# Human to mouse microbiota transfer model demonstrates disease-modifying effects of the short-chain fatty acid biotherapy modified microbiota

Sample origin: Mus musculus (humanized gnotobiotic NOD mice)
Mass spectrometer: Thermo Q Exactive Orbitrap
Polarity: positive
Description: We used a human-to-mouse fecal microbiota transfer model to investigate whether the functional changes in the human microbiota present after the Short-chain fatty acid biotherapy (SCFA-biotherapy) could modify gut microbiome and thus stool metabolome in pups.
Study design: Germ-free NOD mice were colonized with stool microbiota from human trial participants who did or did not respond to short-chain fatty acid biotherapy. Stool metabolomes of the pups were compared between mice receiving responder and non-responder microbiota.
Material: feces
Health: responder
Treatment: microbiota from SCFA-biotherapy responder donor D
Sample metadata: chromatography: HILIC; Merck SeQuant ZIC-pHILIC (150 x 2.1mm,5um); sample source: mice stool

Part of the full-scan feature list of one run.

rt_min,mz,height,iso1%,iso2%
22.30,90.0915,1.1e6,-,-
22.32,304.1504,1.3e6,-,-
22.33,241.1189,1.9e6,-,-
22.41,378.1764,4.8e6,-,-
22.41,335.1570,1.2e6,17,-
22.87,165.1028,1.9e6,-,-
22.95,102.0915,1.3e6,-,-
22.99,90.0915,1.7e6,7,-
23.04,235.1083,1.5e6,17,-
23.24,250.1292,3.1e6,11,-
23.28,204.1348,2.2e6,-,-
23.44,146.1291,1.5e6,-,-
23.46,386.2072,2.3e6,17,-
23.48,219.1091,2.0e6,9,-
23.51,176.1162,2.6e6,-,-
23.51,175.1036,1.8e6,-,-
23.52,175.1320,1.2e6,-,-
23.57,97.9915,4.9e6,-,-
23.59,174.1243,3.5e6,-,-
23.60,232.1297,3.1e6,10,-
23.60,307.1500,1.3e6,-,-
23.62,175.0904,1.2e6,-,-
23.84,124.0589,1.3e6,-,-
23.91,215.0935,1.3e6,14,-
24.07,167.0820,1.2e6,13,-
24.17,278.1353,1.3e6,-,-
24.18,218.1140,3.3e6,9,-
24.54,202.1193,2.3e6,-,-
25.35,244.1410,1.9e6,9,-
26.56,172.1086,1.7e6,-,-
26.93,214.1303,1.8e6,-,-
27.09,234.0776,3.9e6,8,5
27.10,317.1727,2.9e6,21,2
27.10,221.1177,1.5e6,15,-
27.12,165.0551,2.9e6,10,-
27.12,161.0970,2.3e6,13,-
27.12,294.2068,1.6e6,18,-
27.12,312.2174,1.3e6,19,-
27.12,277.1803,1.3e6,23,-
27.12,203.1075,1.1e6,15,-
27.14,183.0658,2.4e6,-,-
27.14,196.9551,1.7e6,-,-
27.14,296.2226,1.4e6,18,-
27.14,104.0708,1.3e6,-,-
27.15,102.0915,2.2e6,5,-
27.17,274.9323,1.1e6,-,-
27.18,171.1133,2.9e6,-,-
27.28,194.1183,2.1e6,-,-
27.37,349.2653,1.3e6,48,-
27.38,177.0552,3.4e6,-,-
27.40,149.0237,4.3e6,-,-
27.40,304.2487,1.2e6,-,-
27.41,199.1699,1.6e6,-,-
27.41,234.1855,1.4e6,-,-
27.43,144.1386,3.8e6,7,-
27.43,223.0971,3.5e6,-,-
27.43,192.1389,1.4e6,-,-
27.43,197.1291,1.3e6,-,-
27.43,164.0791,1.2e6,-,-
27.43,340.3254,1.2e6,-,-
27.45,158.1543,5.2e6,13,-
27.45,228.1961,4.7e6,17,-
27.45,278.2131,3.7e6,-,-
27.45,279.1593,3.5e6,19,-
27.45,360.1814,2.4e6,34,-
27.45,207.1596,1.4e6,-,-
27.45,343.2951,1.4e6,-,-
27.46,383.2176,2.9e6,-,-
27.46,343.1543,2.5e6,25,-
27.46,220.1337,1.9e6,-,-
27.46,114.0915,1.7e6,-,-
27.46,238.1808,1.5e6,-,-
27.46,238.1443,1.5e6,-,-
27.46,253.1918,1.4e6,-,-
27.46,682.5205,1.3e6,-,-
27.46,254.1752,1.2e6,-,-
27.48,172.1336,3.0e6,-,-
27.48,119.0818,1.3e6,-,-
27.48,462.3508,1.2e6,-,-
27.49,209.1653,2.1e6,-,-
27.49,272.2591,1.2e6,-,-
27.51,497.3382,4.1e6,37,-
27.51,172.1700,2.5e6,-,-
27.51,217.1077,2.2e6,-,-
27.51,453.3973,1.2e6,-,-
27.51,405.1993,1.1e6,-,-
27.52,400.2446,4.4e6,-,-
27.52,222.1493,3.4e6,20,-
27.52,340.1924,1.9e6,40,-
27.52,340.3389,1.4e6,-,-
27.52,85.0640,1.3e6,-,-
27.52,256.1549,1.2e6,-,-
27.54,701.4941,3.4e6,46,-
27.54,475.3257,2.7e6,24,-
27.54,316.1892,1.5e6,-,-
27.54,393.3124,1.3e6,-,-
27.54,215.1757,1.2e6,-,-
27.57,331.2544,2.7e6,-,-
27.57,155.1182,1.3e6,-,-
27.58,227.6776,2.6e6,-,-
27.58,453.2918,1.4e6,-,-
27.60,697.5413,4.1e6,-,-
27.61,340.2167,2.4e6,-,-
27.64,123.0555,1.4e6,-,-
27.67,340.3270,1.3e6,-,-
27.67,331.7559,1.3e6,-,-
27.69,225.1966,2.7e6,-,-
27.74,180.1025,1.2e6,-,-
27.74,340.3158,1.2e6,49,-
27.75,340.1900,1.7e6,38,-
27.81,340.3277,1.2e6,-,-
27.84,198.0049,1.4e6,-,-
27.87,351.7519,1.9e6,-,-
27.87,340.3395,1.4e6,-,-
27.89,340.1927,2.0e6,-,-
27.91,340.3031,2.6e6,42,-
27.92,276.7284,5.5e6,36,-
27.92,340.2263,3.1e6,-,-
27.97,340.3272,1.9e6,44,-
27.98,351.2507,4.3e6,-,-
27.98,340.2039,1.5e6,39,-
28.20,340.1908,1.3e6,-,-
28.26,112.0871,1.8e6,-,-
29.31,151.0329,1.6e6,8,-
